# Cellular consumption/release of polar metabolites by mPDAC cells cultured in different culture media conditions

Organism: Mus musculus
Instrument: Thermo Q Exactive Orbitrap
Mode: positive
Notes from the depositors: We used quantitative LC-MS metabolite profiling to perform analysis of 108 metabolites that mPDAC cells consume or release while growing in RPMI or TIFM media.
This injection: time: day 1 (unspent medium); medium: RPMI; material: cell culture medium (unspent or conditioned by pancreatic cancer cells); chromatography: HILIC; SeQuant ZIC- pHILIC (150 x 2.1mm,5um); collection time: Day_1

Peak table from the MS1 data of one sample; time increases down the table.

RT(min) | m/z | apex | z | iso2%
14.55 | 115.618 | 1.4e5 | - | -
14.57 | 203.184 | 3.9e5 | - | -
14.57 | 175.156 | 3.3e5 | - | -
14.57 | 188.489 | 2.4e5 | - | -
14.57 | 400.245 | 1.8e5 | - | -
14.57 | 146.713 | 1.7e5 | - | -
14.57 | 97.533 | 1.7e5 | - | -
14.57 | 329.140 | 1.5e5 | - | -
14.57 | 113.241 | 1.5e5 | - | -
14.57 | 81.207 | 1.3e5 | - | -
14.59 | 183.144 | 5.5e5 | - | -
14.59 | 865.305 | 3.3e5 | - | -
14.59 | 392.227 | 2.7e5 | - | -
14.59 | 256.782 | 2.2e5 | - | -
14.59 | 384.585 | 2.2e5 | - | -
14.59 | 162.562 | 2.2e5 | - | -
14.59 | 128.709 | 1.9e5 | - | -
14.59 | 287.219 | 1.8e5 | - | -
14.59 | 73.610 | 1.6e5 | - | -
14.59 | 115.984 | 1.3e5 | - | -
14.59 | 84.881 | 1.1e5 | - | -
14.61 | 159.096 | 3.3e5 | - | -
14.61 | 662.499 | 3.2e5 | - | -
14.61 | 131.129 | 3.1e5 | - | -
14.61 | 523.343 | 2.9e5 | - | -
14.61 | 668.249 | 2.5e5 | - | -
14.61 | 250.889 | 2.5e5 | - | -
14.61 | 159.576 | 2.2e5 | - | -
14.61 | 221.040 | 2.1e5 | - | -
14.61 | 271.362 | 1.9e5 | - | -
14.61 | 541.359 | 1.8e5 | - | -
14.61 | 506.439 | 1.8e5 | - | -
14.61 | 82.647 | 1.7e5 | - | -
14.61 | 98.821 | 1.5e5 | - | -
14.63 | 159.572 | 5.8e5 | - | -
14.63 | 638.300 | 4.5e5 | - | -
14.63 | 377.233 | 3.7e5 | - | -
14.63 | 523.459 | 2.9e5 | - | -
14.63 | 464.262 | 2.7e5 | - | -
14.63 | 188.445 | 2.4e5 | - | -
14.63 | 70.064 | 2.3e5 | - | -
14.63 | 301.951 | 2.3e5 | - | -
14.63 | 232.649 | 2.2e5 | - | -
14.63 | 211.764 | 2.2e5 | - | -
14.63 | 152.945 | 2.1e5 | - | -
14.63 | 85.206 | 2.0e5 | - | -
14.63 | 119.328 | 1.9e5 | - | -
14.63 | 437.017 | 1.8e5 | - | -
14.63 | 96.145 | 1.8e5 | - | -
14.63 | 123.886 | 1.7e5 | - | -
14.63 | 86.420 | 1.7e5 | - | -
14.63 | 130.864 | 1.7e5 | - | -
14.63 | 115.997 | 1.7e5 | - | -
14.63 | 102.889 | 1.6e5 | - | -
14.63 | 104.427 | 1.6e5 | - | -
14.63 | 107.608 | 1.6e5 | - | -
14.63 | 113.827 | 1.5e5 | - | -
14.63 | 85.214 | 1.5e5 | - | -
14.63 | 78.099 | 1.4e5 | - | -
14.63 | 93.455 | 1.4e5 | - | -
14.63 | 137.998 | 1.4e5 | - | -
14.63 | 85.203 | 1.2e5 | - | -
14.65 | 164.113 | 5.3e5 | - | -
14.65 | 135.115 | 4.6e5 | - | -
14.65 | 219.109 | 4.1e5 | - | -
14.65 | 335.108 | 3.3e5 | - | -
14.65 | 350.417 | 3.2e5 | - | -
14.65 | 424.003 | 3.0e5 | - | -
14.65 | 294.449 | 2.7e5 | - | -
14.65 | 586.857 | 2.5e5 | - | -
14.65 | 184.731 | 2.4e5 | - | -
14.65 | 133.073 | 2.2e5 | - | -
14.65 | 264.964 | 2.2e5 | - | -
14.65 | 216.328 | 1.9e5 | - | -
14.65 | 109.809 | 1.9e5 | - | -
14.65 | 176.483 | 1.9e5 | - | -
14.65 | 99.431 | 1.9e5 | - | -
14.65 | 98.825 | 1.7e5 | - | -
14.65 | 98.002 | 1.7e5 | - | -
14.65 | 74.220 | 1.7e5 | - | -
14.65 | 117.451 | 1.6e5 | - | -
14.65 | 75.486 | 1.6e5 | - | -
14.65 | 94.785 | 1.6e5 | - | -
14.65 | 74.225 | 1.5e5 | - | -
14.65 | 74.240 | 1.2e5 | - | -
14.67 | 157.108 | 5.9e5 | - | -
14.67 | 73.064 | 3.6e5 | - | -
14.67 | 159.512 | 3.2e5 | - | -
14.67 | 74.024 | 3.2e5 | - | -
14.67 | 182.146 | 2.9e5 | - | -
14.67 | 545.326 | 2.6e5 | - | -
14.67 | 168.776 | 2.3e5 | - | -
14.67 | 205.905 | 2.3e5 | - | -
14.67 | 165.626 | 2.2e5 | - | -
14.67 | 169.395 | 1.9e5 | - | -
14.67 | 119.963 | 1.8e5 | - | -
14.67 | 74.852 | 1.7e5 | - | -
14.67 | 158.611 | 1.6e5 | - | -
14.67 | 108.151 | 1.6e5 | - | -
14.67 | 85.261 | 1.6e5 | - | -
